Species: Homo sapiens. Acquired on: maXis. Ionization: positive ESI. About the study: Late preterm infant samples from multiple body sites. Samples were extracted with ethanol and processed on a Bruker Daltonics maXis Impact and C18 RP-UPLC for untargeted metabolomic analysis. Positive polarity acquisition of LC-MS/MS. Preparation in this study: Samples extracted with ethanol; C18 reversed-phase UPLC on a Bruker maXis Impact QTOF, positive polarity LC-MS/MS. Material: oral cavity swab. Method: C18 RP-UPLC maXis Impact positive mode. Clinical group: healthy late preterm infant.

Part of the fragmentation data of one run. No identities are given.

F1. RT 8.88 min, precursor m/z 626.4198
626.4207 = 111, 624.0419 = 224, 623.0403 = 999, 622.0345 = 37, 559.0250 = 36, 542.0189 = 18, 541.0173 = 72, 540.0153 = 29, 478.9977 = 32, 477.0053 = 19

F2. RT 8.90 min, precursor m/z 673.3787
673.3819 = 47, 671.4696 = 302, 671.3588 = 19, 671.3220 = 12, 670.9691 = 725, 670.4660 = 999, 669.9608 = 350, 669.4565 = 37, 407.2143 = 15, 323.0827 = 12

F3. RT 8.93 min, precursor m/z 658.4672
655.4481 = 163, 563.3808 = 122, 445.2829 = 175, 387.2364 = 327, 311.1886 = 131, 185.1203 = 145, 175.1358 = 130, 173.1193 = 134, 117.0947 = 143, 115.0772 = 999

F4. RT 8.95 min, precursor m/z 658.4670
656.4532 = 135, 655.9432 = 289, 655.4436 = 360, 503.3225 = 149, 445.2825 = 271, 387.2397 = 240, 311.1888 = 154, 185.1170 = 131, 117.0932 = 169, 115.0773 = 999

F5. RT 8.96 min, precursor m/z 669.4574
669.4575 = 999, 447.3058 = 31, 445.2824 = 36, 387.2426 = 29, 365.1382 = 36, 311.1855 = 31, 215.0219 = 31, 197.0106 = 37, 169.0147 = 47, 115.0769 = 82

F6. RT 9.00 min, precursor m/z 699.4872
699.4871 = 999, 679.4718 = 17, 621.4248 = 20, 563.3824 = 17, 505.3414 = 24, 447.2996 = 38, 389.2551 = 38, 233.1767 = 22, 175.1342 = 38, 117.0923 = 42

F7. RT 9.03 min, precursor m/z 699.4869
699.4866 = 999, 679.4707 = 19, 621.4256 = 23, 563.3835 = 25, 505.3401 = 31, 447.2973 = 40, 389.2555 = 31, 331.2133 = 18, 175.1347 = 36, 117.0926 = 40

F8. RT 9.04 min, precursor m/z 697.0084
679.4676 = 305, 621.4276 = 359, 563.3837 = 502, 505.3434 = 542, 447.3002 = 606, 389.2569 = 664, 233.1776 = 402, 175.1350 = 698, 157.1056 = 370, 117.0928 = 999

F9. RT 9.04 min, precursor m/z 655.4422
655.4421 = 999, 633.4545 = 24, 632.9448 = 31, 632.4418 = 21, 563.3859 = 21, 505.3432 = 24, 339.1111 = 25, 338.1125 = 105, 337.1086 = 115, 87.0457 = 50

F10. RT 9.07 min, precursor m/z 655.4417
655.4410 = 999, 653.4482 = 48, 632.9430 = 40, 632.4377 = 63, 621.4160 = 29, 573.4413 = 30, 338.1107 = 270, 337.1073 = 215, 115.0773 = 26, 87.0466 = 43

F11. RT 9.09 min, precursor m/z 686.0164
679.4722 = 369, 621.4246 = 388, 563.3843 = 419, 505.3389 = 549, 447.2984 = 664, 389.2542 = 685, 233.1782 = 288, 175.1353 = 704, 117.0925 = 723, 115.0765 = 999

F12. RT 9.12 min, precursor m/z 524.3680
524.3678 = 999, 522.6055 = 56, 522.3909 = 21, 173.1576 = 28

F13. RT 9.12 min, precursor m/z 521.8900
505.3440 = 539, 173.1560 = 999, 115.1148 = 526

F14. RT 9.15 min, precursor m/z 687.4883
685.4659 = 440, 684.9627 = 583, 684.4614 = 929, 503.3242 = 229, 447.2928 = 168, 445.2814 = 342, 387.2418 = 367, 311.1845 = 197, 185.1186 = 157, 115.0764 = 999

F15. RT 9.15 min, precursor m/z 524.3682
524.3672 = 999, 522.6027 = 63, 522.3893 = 30, 521.3849 = 16, 173.1532 = 20

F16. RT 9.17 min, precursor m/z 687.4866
685.9658 = 93, 685.4656 = 389, 684.9651 = 735, 684.4628 = 999, 661.9563 = 37, 661.4625 = 62, 445.2818 = 38, 387.2365 = 64, 117.0934 = 54, 115.0774 = 170

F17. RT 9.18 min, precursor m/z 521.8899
337.1115 = 999

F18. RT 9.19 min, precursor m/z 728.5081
728.5092 = 999, 725.4788 = 44, 724.9778 = 77, 621.4234 = 24, 563.3852 = 41, 505.3384 = 41, 447.2968 = 33, 389.2560 = 40, 175.1353 = 29, 117.0922 = 63

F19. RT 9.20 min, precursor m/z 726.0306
724.4766 = 999, 621.4305 = 221, 563.3810 = 210, 505.3392 = 290, 447.2978 = 319, 389.2555 = 341, 233.1770 = 258, 175.1349 = 424, 157.1248 = 159, 117.0922 = 457

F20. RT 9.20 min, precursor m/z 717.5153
679.4633 = 441, 621.4273 = 410, 563.3826 = 365, 505.3396 = 626, 447.2968 = 739, 389.2544 = 558, 233.1779 = 455, 186.1272 = 340, 175.1345 = 875, 117.0926 = 999

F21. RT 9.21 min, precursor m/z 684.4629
684.4625 = 999, 681.4465 = 58, 680.9514 = 67, 661.4578 = 41, 447.2968 = 27, 295.0118 = 28, 203.1293 = 25, 117.0923 = 26, 115.0764 = 28, 87.0460 = 57

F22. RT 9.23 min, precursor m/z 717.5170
679.4692 = 390, 621.4252 = 350, 563.3834 = 420, 505.3401 = 662, 447.2958 = 741, 389.2566 = 641, 233.1761 = 346, 175.1356 = 862, 157.1232 = 414, 117.0924 = 999

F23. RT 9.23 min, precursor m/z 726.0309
724.4771 = 690, 723.3995 = 758, 621.4260 = 679, 563.3824 = 828, 505.3403 = 828, 447.2989 = 981, 389.2551 = 880, 186.1255 = 632, 175.1347 = 885, 117.0923 = 999

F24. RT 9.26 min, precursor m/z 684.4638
684.4636 = 999, 682.4622 = 33, 681.9553 = 45, 681.4512 = 96, 680.9532 = 178, 661.4518 = 55, 621.4169 = 27, 563.3855 = 35, 115.0782 = 37, 87.0445 = 35

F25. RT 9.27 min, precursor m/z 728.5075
728.5079 = 999, 679.4682 = 23, 621.4262 = 31, 563.3841 = 33, 505.3409 = 36, 447.2996 = 44, 389.2550 = 41, 175.1348 = 28, 157.1055 = 22, 117.0928 = 35

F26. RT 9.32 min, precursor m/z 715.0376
713.4834 = 463, 563.3818 = 364, 505.3407 = 320, 447.2970 = 370, 445.2827 = 328, 389.2529 = 446, 387.2385 = 409, 175.1344 = 394, 117.0926 = 619, 115.0769 = 999

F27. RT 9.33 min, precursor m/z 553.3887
553.3888 = 999, 551.6373 = 16, 550.6353 = 18, 231.1978 = 7, 174.1553 = 6, 173.1571 = 44, 117.0913 = 6, 115.1130 = 13, 81.0332 = 6

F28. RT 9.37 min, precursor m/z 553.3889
553.3887 = 999, 551.6374 = 13, 551.3430 = 6, 550.6326 = 31, 447.2937 = 6, 371.2459 = 5, 337.1126 = 6, 173.1568 = 21, 117.0913 = 6, 115.1115 = 6

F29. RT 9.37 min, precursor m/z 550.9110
548.3619 = 219, 505.3362 = 204, 338.1133 = 274, 337.1021 = 234, 233.0831 = 225, 175.1316 = 270, 174.1578 = 166, 173.1552 = 999, 117.0935 = 610, 115.1142 = 534

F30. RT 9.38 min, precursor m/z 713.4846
713.4836 = 999, 690.9791 = 29, 690.4796 = 22, 679.4676 = 33, 621.4239 = 21, 563.3868 = 23, 417.2485 = 29, 200.1259 = 21, 115.0778 = 19, 87.0447 = 77
